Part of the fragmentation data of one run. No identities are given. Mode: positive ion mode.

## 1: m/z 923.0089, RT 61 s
	923.013=100
	789.990=96
	677.974=57
	321.928=51
	247.932=37
	565.958=34
	250.915=28
	299.929=27
	319.935=26
	229.919=23
	245.934=20
	453.952=18
	248.915=18
	433.934=17
	678.967=15
	339.937=13
	341.936=13
	657.976=12
	790.992=12
	258.959=12
	320.925=11
	317.949=11

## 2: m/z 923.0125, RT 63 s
	923.016=100
	321.930=79
	789.986=70
	677.977=70
	247.933=38
	565.964=30
	250.912=29
	299.925=24
	319.933=23
	245.935=22
	451.958=20
	453.952=19
	229.920=18
	248.918=18
	678.981=17
	790.997=17
	563.966=16
	431.942=15
	454.938=14
	411.949=14
	236.963=14
	433.937=12

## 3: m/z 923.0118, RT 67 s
	923.013=100
	789.992=76
	321.929=41
	677.976=41
	247.932=31
	250.912=23
	319.934=22
	565.961=22
	229.922=19
	453.950=19
	248.915=19
	790.993=16
	299.931=15
	657.976=14
	245.936=14
	678.970=12
	339.943=12
	545.957=11
	342.917=11
	543.961=11
	246.918=10
	433.940=10

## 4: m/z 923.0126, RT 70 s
	923.014=100
	789.989=77
	677.977=67
	321.929=45
	565.959=34
	319.934=29
	229.922=28
	247.932=25
	433.939=22
	339.943=22
	563.969=22
	250.912=20
	453.952=19
	545.959=15
	451.947=14
	790.990=14
	678.973=13
	657.972=13
	248.917=13
	245.936=12
	411.946=12
	431.944=11

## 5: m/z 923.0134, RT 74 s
	923.010=100
	789.990=74
	321.929=49
	677.974=36
	247.931=32
	565.962=29
	319.932=26
	250.913=19
	431.948=18
	248.914=16
	339.944=15
	433.943=15
	341.938=14
	790.987=13
	451.951=13
	229.922=12
	245.935=12
	299.927=11
	320.924=11
	454.934=11
	678.971=11
	545.955=9

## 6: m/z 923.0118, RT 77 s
	923.013=100
	789.990=84
	321.929=65
	677.977=45
	247.932=33
	319.934=31
	565.961=29
	229.921=25
	245.936=19
	299.929=17
	790.988=16
	250.912=16
	451.948=15
	433.940=13
	431.950=13
	339.943=12
	453.950=12
	248.917=12
	341.934=12
	543.953=12
	256.970=11
	246.918=11

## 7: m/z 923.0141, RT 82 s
	923.013=100
	789.988=65
	677.976=38
	321.930=34
	247.936=29
	319.935=26
	453.950=25
	565.958=25
	299.926=18
	250.912=17
	431.949=16
	229.920=15
	341.933=13
	245.937=11
	433.945=11
	545.958=11
	790.993=10
	339.941=10
	566.956=9
	411.937=8
	236.957=8
	259.945=8

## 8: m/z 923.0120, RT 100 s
	923.011=100
	789.988=52
	677.977=43
	247.931=43
	321.928=41
	565.961=32
	319.932=21
	453.948=21
	250.911=20
	248.921=14
	229.919=13
	299.929=12
	433.944=10
	245.937=10
	791.005=9
	451.950=9
	175.988=9
	431.948=9
	543.962=9
	259.937=8
	339.942=8
	342.918=8

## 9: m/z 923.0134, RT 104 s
	923.013=100
	321.928=51
	789.987=48
	677.975=38
	565.963=26
	245.934=24
	319.932=23
	339.939=21
	247.933=20
	453.945=19
	248.916=17
	342.917=16
	250.909=16
	451.957=15
	299.925=12
	431.947=12
	433.944=12
	229.921=11
	543.956=10
	791.001=9
	320.920=9
	341.933=9

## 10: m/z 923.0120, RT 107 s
	923.010=100
	789.984=74
	247.932=50
	677.974=49
	321.930=41
	319.935=31
	250.912=29
	320.920=22
	565.960=20
	453.944=18
	229.921=16
	245.934=16
	433.938=14
	248.917=14
	299.928=14
	678.969=14
	339.944=13
	452.942=12
	259.934=12
	431.946=11
	790.995=11
	451.953=10

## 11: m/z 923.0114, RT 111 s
	923.013=100
	789.986=68
	321.930=46
	677.974=41
	247.931=32
	565.961=28
	250.911=27
	319.935=25
	229.923=19
	320.915=17
	342.921=15
	453.949=14
	451.955=14
	227.923=13
	341.929=12
	678.976=12
	299.926=11
	245.938=11
	248.912=11
	268.920=11
	545.952=11
	790.979=10

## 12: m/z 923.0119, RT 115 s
	923.011=100
	789.991=84
	321.931=51
	677.975=48
	247.931=38
	565.962=37
	250.910=25
	299.927=25
	431.943=21
	341.936=19
	245.935=19
	339.939=19
	319.935=18
	229.922=17
	411.938=14
	545.958=14
	790.992=13
	433.940=12
	543.960=11
	453.947=11
	330.966=10
	342.919=10

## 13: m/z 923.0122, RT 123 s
	923.013=100
	789.989=70
	677.980=50
	321.928=37
	247.935=35
	565.964=35
	453.949=30
	319.934=25
	229.919=22
	250.912=21
	299.926=20
	341.936=16
	245.936=13
	431.949=12
	790.999=12
	545.955=12
	268.928=11
	342.926=11
	340.929=11
	678.978=11
	236.959=10
	543.962=10

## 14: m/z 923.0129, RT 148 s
	923.012=100
	789.990=84
	677.976=60
	321.929=42
	247.929=42
	565.963=28
	319.935=22
	229.919=20
	790.993=19
	248.916=17
	245.937=17
	299.925=16
	250.914=16
	433.943=16
	268.920=16
	545.953=14
	431.949=13
	453.952=13
	451.949=11
	246.923=11
	678.970=10
	359.947=10

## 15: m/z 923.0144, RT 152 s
	923.011=100
	789.983=60
	677.977=50
	321.929=40
	247.932=30
	565.964=19
	250.913=19
	453.949=17
	319.934=15
	299.928=14
	431.945=14
	339.935=11
	229.921=10
	256.964=10
	545.954=10
	245.932=10
	657.960=9
	341.939=9
	543.963=8
	248.917=8
	320.921=8
	433.947=8

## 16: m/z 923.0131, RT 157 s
	923.011=100
	789.984=77
	677.975=50
	321.927=36
	247.933=34
	565.959=29
	319.932=21
	299.929=19
	250.911=19
	453.946=17
	245.938=17
	229.925=16
	545.953=16
	451.954=16
	657.966=15
	317.936=12
	248.918=12
	342.918=12
	339.944=12
	790.992=11
	291.936=11
	678.973=11

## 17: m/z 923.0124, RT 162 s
	923.009=100
	789.993=73
	321.929=48
	677.978=47
	247.932=39
	319.933=28
	565.962=28
	433.942=26
	250.912=25
	790.992=22
	229.924=21
	299.926=21
	248.919=19
	320.919=18
	339.938=17
	431.952=17
	259.932=16
	453.945=14
	245.935=13
	228.905=13
	342.920=12
	451.950=11

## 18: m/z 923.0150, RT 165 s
	923.008=100
	789.985=72
	321.931=54
	677.971=50
	247.931=36
	319.931=31
	431.943=24
	565.964=23
	453.943=20
	341.934=20
	454.931=19
	790.991=19
	339.938=17
	250.913=16
	543.958=16
	566.952=15
	563.961=13
	229.920=12
	433.947=12
	320.920=12
	657.969=12
	246.920=11

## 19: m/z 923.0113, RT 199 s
	923.014=100
	789.989=67
	677.978=58
	321.930=39
	247.930=37
	565.960=27
	229.922=27
	250.913=23
	495.128=21
	453.961=19
	319.936=19
	299.924=19
	342.923=17
	341.935=17
	248.913=15
	489.294=15
	245.935=15
	451.948=15
	488.304=14
	433.944=13
	545.954=13
	543.968=13

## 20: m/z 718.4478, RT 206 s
	504.261=100
	488.297=40
	505.266=26
	486.251=18
	412.281=15
	337.250=15
	522.273=13
	489.301=11
	424.249=10
	440.239=9
	413.279=7
	406.241=6
	458.253=6
	487.254=6
	459.260=5
	319.243=5
	422.232=5
	468.240=5
	442.268=5
	470.292=4
	506.270=4
	450.239=4

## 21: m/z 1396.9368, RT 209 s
	412.285=100
	430.294=68
	337.253=34
	466.315=27
	413.287=24
	448.306=23
	431.297=16
	319.242=13
	467.316=9
	449.309=7
	338.258=6
	414.292=3
	309.249=3
	432.302=3
	227.143=2
	339.261=2
	488.296=2
	318.206=2

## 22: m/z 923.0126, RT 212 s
	923.011=100
	789.988=99
	495.126=82
	321.931=68
	677.976=53
	247.932=38
	229.921=34
	319.935=29
	565.962=27
	250.914=25
	453.943=21
	299.934=21
	341.938=19
	496.124=17
	339.943=16
	342.925=15
	678.978=14
	227.925=14
	431.952=14
	433.947=13
	566.952=13
	322.931=12

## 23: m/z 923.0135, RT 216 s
	923.007=100
	789.989=53
	677.976=40
	321.931=38
	565.962=34
	247.932=34
	495.128=29
	790.987=24
	319.930=23
	299.931=21
	339.939=20
	433.944=16
	341.935=15
	250.909=15
	227.923=13
	678.977=13
	248.913=13
	496.124=12
	246.916=12
	453.947=11
	451.961=11
	245.934=11

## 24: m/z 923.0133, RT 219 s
	923.012=100
	321.931=55
	789.990=42
	677.975=41
	495.123=36
	247.933=33
	565.959=30
	299.929=29
	319.941=22
	250.911=17
	341.929=16
	433.940=16
	266.931=12
	657.963=12
	790.993=11
	496.126=11
	453.952=11
	678.959=10
	431.949=10
	451.952=10
	245.936=10
	339.943=10

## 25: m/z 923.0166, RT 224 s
	923.008=100
	495.122=60
	789.987=50
	677.975=48
	321.929=41
	319.934=34
	565.956=20
	247.933=18
	236.959=18
	250.909=18
	248.915=13
	431.939=13
	245.937=12
	433.940=12
	299.928=11
	339.939=10
	496.122=10
	341.936=10
	453.942=10
	320.923=9
	454.934=9
	790.983=8

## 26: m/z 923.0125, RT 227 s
	923.013=100
	789.993=75
	677.973=45
	321.930=43
	495.125=39
	565.963=35
	319.935=31
	247.932=25
	433.938=24
	229.920=21
	453.948=20
	250.913=17
	496.131=16
	678.970=16
	299.927=16
	245.936=14
	248.913=11
	339.942=11
	411.943=10
	657.972=9
	790.989=9
	342.924=9

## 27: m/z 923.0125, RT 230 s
	923.013=100
	789.992=97
	495.124=93
	677.978=60
	321.930=43
	247.930=38
	229.917=36
	319.933=34
	245.932=29
	250.913=24
	545.956=23
	565.966=23
	433.940=22
	299.930=22
	496.133=21
	790.982=20
	320.925=19
	453.947=18
	431.948=17
	451.949=15
	497.118=15
	248.914=15

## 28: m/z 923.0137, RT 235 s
	923.014=100
	495.124=77
	789.989=64
	321.931=57
	677.974=41
	247.932=32
	565.964=28
	496.126=20
	250.911=19
	245.935=19
	229.919=18
	248.916=17
	341.940=16
	299.934=12
	246.917=12
	431.951=12
	451.096=12
	319.938=11
	453.950=11
	433.933=11
	543.955=11
	545.958=10

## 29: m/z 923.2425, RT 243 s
	495.126=100
	496.129=30
	321.931=28
	789.993=23
	677.972=16
	247.933=12
	250.914=11
	319.936=9
	565.963=8
	299.929=8
	248.918=7
	451.106=7
	245.935=7
	453.946=6
	339.943=6
	431.951=6
	545.952=6
	497.125=5
	433.942=5
	259.944=4
	543.958=4
	657.973=4

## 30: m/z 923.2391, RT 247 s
	495.125=100
	496.129=24
	789.991=23
	321.933=17
	677.979=13
	247.933=9
	229.920=9
	319.935=8
	299.928=8
	451.099=7
	565.952=7
	433.944=6
	245.934=6
	790.990=5
	250.912=5
	431.939=5
	452.103=4
	453.950=4
	248.916=4
	320.918=4
	545.948=4
	259.938=4

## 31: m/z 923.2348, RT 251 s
	495.125=100
	496.131=21
	789.986=19
	321.932=16
	677.977=10
	565.964=8
	319.935=8
	451.100=8
	299.927=7
	247.933=7
	229.922=7
	245.936=5
	453.952=5
	250.911=5
	497.135=5
	433.943=5
	339.939=4
	341.937=4
	545.964=4
	342.924=4
	248.915=3
	238.960=3

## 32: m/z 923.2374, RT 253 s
	495.126=100
	496.128=24
	451.102=7
	789.991=7
	497.130=7
	321.930=6
	677.979=5
	229.921=4
	247.930=3
	250.909=3
	245.934=3
	319.932=3
	341.939=3
	433.947=3
	299.925=3
	565.964=3
	791.000=2

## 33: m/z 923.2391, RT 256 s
	495.126=100
	496.127=28
	789.987=10
	451.100=8
	677.978=7
	321.932=6
	497.126=6
	247.932=5
	319.935=4
	565.963=3
	341.938=3
	229.923=2

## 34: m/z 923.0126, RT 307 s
	923.014=100
	789.988=53
	677.972=38
	247.930=33
	321.928=30
	565.961=28
	248.916=24
	250.913=21
	319.936=20
	453.947=18
	451.957=16
	339.940=15
	791.002=13

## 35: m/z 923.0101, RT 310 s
	789.991=100
	923.013=96
	677.983=52
	321.931=51
	247.931=40
	245.932=24
	565.966=23
	453.955=18
	431.945=18
	319.939=18
	299.931=16
	790.994=16
	433.938=15
	545.954=14
	248.915=14
	268.922=14
	320.914=13
	341.937=13
	678.972=13
	259.928=13

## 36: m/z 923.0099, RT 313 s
	923.010=100
	789.990=83
	247.934=67
	677.981=62
	250.912=48
	321.931=46
	229.922=42
	565.963=36
	319.929=34
	245.937=28
	339.935=27
	341.945=22
	433.944=21
	248.918=20
	790.993=20
	453.949=19
	342.924=17
	657.977=15

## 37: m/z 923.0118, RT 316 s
	923.012=100
	789.987=45
	321.931=36
	677.969=30
	247.932=27
	565.961=23
	339.944=18
	250.912=18
	342.916=17
	341.929=16
	453.955=15
	319.935=15
	248.917=13
	545.957=13
	320.923=13
	299.933=13
	790.990=13

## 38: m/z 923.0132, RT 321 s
	923.011=100
	789.989=81
	321.928=61
	677.974=51
	247.931=41
	339.936=33
	229.923=33
	250.913=32
	453.944=32
	565.963=26
	299.930=21
	245.938=19
	319.938=18
	451.950=17
	248.916=17
	433.953=17

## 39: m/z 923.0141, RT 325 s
	923.012=100
	789.989=97
	677.976=48
	321.932=37
	247.932=35
	245.935=34
	250.911=28
	319.930=27
	299.928=26
	229.918=22
	246.918=22
	678.970=20
	433.942=20
	565.967=20
	545.959=17
	339.941=16

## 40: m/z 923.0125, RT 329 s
	923.008=100
	789.991=53
	677.976=48
	321.931=37
	565.964=22
	433.935=22
	247.932=20
	319.939=20
	229.920=17
	250.913=17
	790.987=15
	545.959=13
	299.929=12
	391.940=12

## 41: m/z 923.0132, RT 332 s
	923.012=100
	789.986=62
	321.925=35
	247.931=31
	677.970=30
	565.963=25
	319.931=23
	250.909=16
	245.936=15
	453.943=15
	317.940=14
	299.924=13
	256.964=12
	411.943=12
	545.952=12
	790.984=12

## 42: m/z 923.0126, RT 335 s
	923.016=100
	789.990=72
	677.975=55
	321.933=54
	247.937=39
	319.938=25
	342.923=22
	565.968=21
	299.928=20
	229.924=20
	245.936=19
	339.943=18
	250.907=16
	268.932=13
	341.931=13

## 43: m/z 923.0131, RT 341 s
	923.012=100
	789.995=76
	677.978=52
	321.931=51
	247.932=50
	565.964=31
	319.934=29
	342.917=22
	229.918=20
	248.923=19
	317.932=19
	543.968=18
	431.948=17
	339.943=16
	250.912=16
	299.928=16
	678.971=15
	790.993=15
	453.954=15
	545.945=13
	245.937=12

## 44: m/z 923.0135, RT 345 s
	923.013=100
	677.973=73
	789.989=61
	321.932=43
	299.923=35
	319.933=32
	247.932=28
	433.943=26
	250.911=22
	453.949=22
	565.970=22
	249.930=20
	451.951=20
	248.915=18
	431.946=15
	790.984=15

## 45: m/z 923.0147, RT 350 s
	923.017=100
	789.994=75
	677.976=54
	247.935=47
	321.931=45
	319.932=44
	790.985=31
	565.959=29
	250.912=29
	453.941=23
	248.913=21
	299.929=20
	339.936=20

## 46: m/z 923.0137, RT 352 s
	923.016=100
	789.989=53
	321.928=40
	247.933=39
	677.970=38
	250.916=32
	565.967=30
	319.934=23
	431.953=23
	266.926=20
	248.914=20
	229.927=18
	299.925=16

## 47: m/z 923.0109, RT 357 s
	923.007=100
	789.988=78
	677.977=50
	321.929=45
	247.929=30
	319.928=23
	453.948=23
	248.913=20
	320.920=20
	431.949=19
	299.937=17
	250.911=17
	245.937=15

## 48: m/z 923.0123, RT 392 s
	923.017=100
	789.987=87
	321.933=70
	677.971=70
	247.933=37
	245.938=37
	250.914=36
	319.934=25
	451.949=22
	433.944=21

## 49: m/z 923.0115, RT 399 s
	923.006=100
	677.977=41
	321.933=36
	789.992=32
	319.933=19
	678.972=15

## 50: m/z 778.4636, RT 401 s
	637.445=100
	638.447=54
	221.151=14
	345.206=13
	385.238=9
	639.453=7
	655.459=4
	401.233=3
	327.192=3
	386.231=3
	222.155=3
	481.190=3
	413.206=3
	346.204=2

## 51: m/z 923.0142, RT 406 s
	923.010=100
	789.985=53
	321.932=43
	319.938=28
	677.974=26
	250.913=22
	229.919=21
	565.962=20
	247.935=20

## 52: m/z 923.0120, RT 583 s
	923.006=100
	789.996=67
	677.981=58
	321.929=46
	247.932=34
	319.930=32
	320.919=30
	453.946=23
	268.924=20

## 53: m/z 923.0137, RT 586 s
	923.004=100
	321.927=75
	789.993=63
	677.977=48
	565.968=28
	250.912=26
	247.931=25
	790.990=20
	453.948=18
	319.931=18
	320.914=17
	248.919=17
	543.956=16
	433.948=15
	411.936=13
	299.927=13

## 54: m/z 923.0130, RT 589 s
	923.010=100
	789.987=62
	247.932=44
	321.927=42
	319.938=41
	677.977=36
	431.949=22
	565.958=21
	248.916=18
	433.941=17
	453.954=16
	229.923=16
	250.915=14
	341.941=13
	790.992=13
	299.934=13
	246.922=13
	678.983=11
	320.922=11
	249.927=10
	454.935=10
	245.939=9

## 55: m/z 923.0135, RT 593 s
	923.013=100
	789.988=77
	677.974=71
	321.930=67
	247.931=43
	453.950=32
	565.958=31
	319.934=31
	250.912=30
	229.925=23
	299.929=23
	431.949=21
	790.990=21
	433.944=20
	545.947=20
	236.960=19
	248.917=19
	259.931=19
	238.954=16
	451.947=16
	454.932=14
	341.934=13

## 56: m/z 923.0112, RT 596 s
	923.011=100
	789.989=57
	677.978=49
	321.927=40
	319.933=29
	247.934=24
	565.961=22
	299.932=19
	339.941=17
	229.919=14
	245.934=14
	453.951=14
	431.940=14
	250.908=14
	791.000=12
	451.948=11
	248.916=11
	238.949=11
	341.935=10
	543.963=10
	545.954=10
	342.919=10

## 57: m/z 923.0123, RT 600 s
	923.013=100
	789.990=71
	677.978=50
	321.928=42
	565.958=24
	453.950=24
	247.934=23
	319.933=22
	250.913=20
	790.989=17
	451.948=16
	299.927=16
	248.916=14
	245.936=13
	341.943=11
	268.924=10
	339.939=10
	320.921=10
	431.948=9
	543.961=9
	563.968=9
	678.972=9

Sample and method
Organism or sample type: Pseudoalteromonas
Mass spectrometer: micrOTOF-Q II
Collection: INDICASAT Panama
Project: Large Pseudoalteromonas v1
MassIVE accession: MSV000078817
